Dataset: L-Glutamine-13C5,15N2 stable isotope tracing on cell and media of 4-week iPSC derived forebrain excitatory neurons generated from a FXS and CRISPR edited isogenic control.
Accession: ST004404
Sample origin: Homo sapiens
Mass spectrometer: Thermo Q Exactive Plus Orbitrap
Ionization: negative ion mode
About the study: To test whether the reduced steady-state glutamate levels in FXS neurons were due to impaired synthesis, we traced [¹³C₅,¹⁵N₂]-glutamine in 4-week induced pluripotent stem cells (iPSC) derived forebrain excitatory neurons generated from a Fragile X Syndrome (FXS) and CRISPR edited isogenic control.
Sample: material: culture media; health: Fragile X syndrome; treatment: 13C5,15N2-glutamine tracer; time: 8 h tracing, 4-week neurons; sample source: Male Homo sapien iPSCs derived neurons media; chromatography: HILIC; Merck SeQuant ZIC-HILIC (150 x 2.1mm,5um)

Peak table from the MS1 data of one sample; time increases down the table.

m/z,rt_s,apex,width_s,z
187.062,310,1.2e6,7,-
160.051,310,1.2e6,7,-
149.046,310,1.1e6,7,-
146.035,310,1.0e6,7,-
133.040,310,1.0e6,7,-
173.046,310,1.0e6,7,-
116.024,310,9.8e5,7,-
202.073,310,9.5e5,7,-
183.067,310,9.3e5,7,-
177.077,310,9.2e5,7,-
213.089,310,9.0e5,7,-
119.024,310,9.0e5,7,-
210.078,310,8.8e5,7,-
173.083,310,8.5e5,7,-
216.089,310,8.4e5,7,-
214.073,310,8.1e5,7,-
184.062,310,8.1e5,7,-
89.013,310,7.9e5,7,-
158.046,310,7.9e5,9,-
190.073,310,7.6e5,7,-
137.035,310,7.5e5,11,-
201.078,310,7.3e5,7,-
225.089,310,7.3e5,3,-
161.046,310,7.2e5,9,-
174.067,310,7.0e5,7,-
185.083,310,7.0e5,7,-
228.089,310,6.3e5,3,-
155.035,310,6.3e5,7,-
212.094,310,6.2e5,7,-
161.082,310,6.2e5,7,-
156.056,310,6.2e5,7,-
135.055,310,6.2e5,9,-
196.063,310,6.2e5,7,-
147.030,310,6.0e5,7,-
188.057,310,6.0e5,7,-
200.094,310,5.7e5,7,-
142.040,310,5.6e5,7,-
119.060,310,5.3e5,7,-
164.046,310,5.3e5,9,-
120.019,310,5.2e5,7,-
211.073,310,4.9e5,7,-
200.057,310,4.9e5,7,-
174.078,310,4.9e5,7,-
150.030,310,4.9e5,9,-
158.035,310,4.8e5,7,-
123.019,310,4.7e5,9,-
159.030,310,4.7e5,7,-
169.051,310,4.7e5,6,-
204.089,310,4.7e5,7,-
191.093,310,4.7e5,7,-
203.093,310,4.6e5,7,-
191.057,310,4.6e5,9,-
178.062,310,4.4e5,7,-
158.072,310,4.4e5,7,-
230.105,310,4.4e5,3,-
165.077,310,4.3e5,9,-
199.062,310,4.3e5,7,-
143.035,310,4.3e5,7,-
226.073,310,4.1e5,4,-
241.084,310,4.1e5,4,-
229.084,310,4.0e5,4,-
162.078,310,4.0e5,7,-
164.082,310,4.0e5,9,-
182.047,310,4.0e5,7,-
166.061,310,3.9e5,10,-
176.046,310,3.9e5,7,-
205.073,310,3.9e5,7,-
185.046,310,3.9e5,7,-
199.073,310,3.9e5,7,-
115.029,310,3.8e5,7,-
176.082,310,3.6e5,7,-
255.100,310,3.6e5,3,-
239.105,310,3.6e5,5,-
243.100,310,3.3e5,6,-
224.094,310,3.2e5,3,-
170.046,310,3.2e5,7,-
242.105,310,3.2e5,4,-
203.057,310,3.2e5,7,-
151.062,310,3.2e5,9,-
179.057,310,3.2e5,10,-
217.073,310,3.1e5,7,-
177.041,310,3.0e5,7,-
251.105,310,3.0e5,5,-
253.085,310,3.0e5,6,-
135.019,310,3.0e5,7,-
146.046,310,3.0e5,6,-
219.088,310,2.9e5,7,-
227.105,310,2.9e5,3,-
213.078,310,2.8e5,7,-
218.104,310,2.8e5,7,-
252.101,310,2.8e5,4,-
149.035,310,2.7e5,7,-
144.019,310,2.7e5,7,-
154.061,310,2.7e5,24,-
176.057,310,2.7e5,7,-
201.089,310,2.7e5,7,-
117.045,310,2.7e5,7,-
197.083,310,2.6e5,7,-
212.057,310,2.6e5,7,-
257.116,310,2.6e5,4,-
